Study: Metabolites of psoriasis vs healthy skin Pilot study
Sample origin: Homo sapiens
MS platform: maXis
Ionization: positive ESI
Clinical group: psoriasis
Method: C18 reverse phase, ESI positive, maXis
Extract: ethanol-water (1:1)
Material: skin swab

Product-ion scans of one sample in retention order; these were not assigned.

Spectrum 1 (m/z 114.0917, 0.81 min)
	(114.0196 8)
	(114.0910 100)
	(114.1134 11)
	(114.1385 2)

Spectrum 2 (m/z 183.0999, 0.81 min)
	(97.9688 26)
	(99.0464 32)
	(109.1002 33)
	(112.9501 27)
	(113.9648 32)
	(121.9717 20)
	(123.0433 52)
	(125.0270 26)
	(125.0969 28)
	(131.9785 31)
	(136.9530 34)
	(141.8703 28)
	(141.9613 63)
	(148.9803 30)
	(150.9570 18)
	(155.0760 24)
	(159.8781 28)
	(159.9409 23)
	(159.9693 100)
	(161.9662 25)
	(165.1008 21)
	(166.0855 18)
	(177.9783 25)
	(179.9815 35)
	(183.0982 94)

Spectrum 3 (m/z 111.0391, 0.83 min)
	(79.0164 81)
	(91.0245 100)
	(96.0078 95)
	(99.0124 91)

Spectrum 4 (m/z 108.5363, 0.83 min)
	(87.0035 35)
	(88.5082 37)
	(97.5167 44)
	(97.7406 17)
	(98.0435 9)
	(98.5147 100)

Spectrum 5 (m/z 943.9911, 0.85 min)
	(210.0496 22)
	(303.2366 9)
	(398.0032 16)
	(398.0508 13)
	(413.2044 17)
	(480.7032 7)
	(481.1436 15)
	(526.9641 8)
	(530.9142 9)
	(619.4117 17)
	(658.5021 8)
	(673.8280 11)
	(686.7073 10)
	(687.7496 9)
	(690.1342 15)
	(715.7751 7)
	(715.8655 19)
	(745.0167 5)
	(752.9163 15)
	(793.0052 9)
	(801.9763 16)
	(839.7759 12)
	(850.6993 14)
	(922.1351 6)
	(926.7650 11)
	(937.0391 10)
	(943.9830 100)

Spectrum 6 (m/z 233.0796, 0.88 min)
	(130.0830 49)
	(132.1019 64)
	(139.0009 46)
	(152.8682 35)
	(155.0685 34)
	(159.0547 25)
	(173.9915 49)
	(189.0568 25)
	(190.9531 44)
	(211.9295 36)
	(215.1275 54)
	(217.1444 52)
	(225.0960 70)
	(231.1762 28)
	(233.0775 100)

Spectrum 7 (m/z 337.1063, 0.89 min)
	(112.0477 26)
	(117.9935 13)
	(139.0455 25)
	(175.1103 25)
	(191.0685 20)
	(205.0778 26)
	(206.0925 8)
	(225.0692 25)
	(258.1023 24)
	(272.7761 27)
	(273.0322 14)
	(279.1496 15)
	(314.0736 36)
	(334.8034 14)
	(337.1017 100)

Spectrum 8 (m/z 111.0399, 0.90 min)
	(87.0043 78)
	(88.0749 16)
	(88.8864 65)
	(96.0098 72)
	(97.0285 70)
	(99.0142 100)

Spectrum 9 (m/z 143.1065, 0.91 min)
	(84.0528 23)
	(107.0871 23)
	(120.0581 29)
	(125.0981 29)
	(126.0962 9)
	(143.1049 100)

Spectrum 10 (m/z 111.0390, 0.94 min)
	(87.0034 31)
	(88.0226 64)
	(88.9051 18)
	(91.0283 86)
	(91.0984 33)
	(97.0304 100)
	(100.9444 14)
	(107.9962 23)

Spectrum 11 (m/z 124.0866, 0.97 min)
	(104.0296 24)
	(107.0871 48)
	(109.0379 49)
	(124.0879 100)

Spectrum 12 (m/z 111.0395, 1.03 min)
	(79.0164 70)
	(88.0020 57)
	(91.0283 69)
	(92.9904 100)
	(96.0089 64)
	(100.0138 39)
	(105.0132 65)
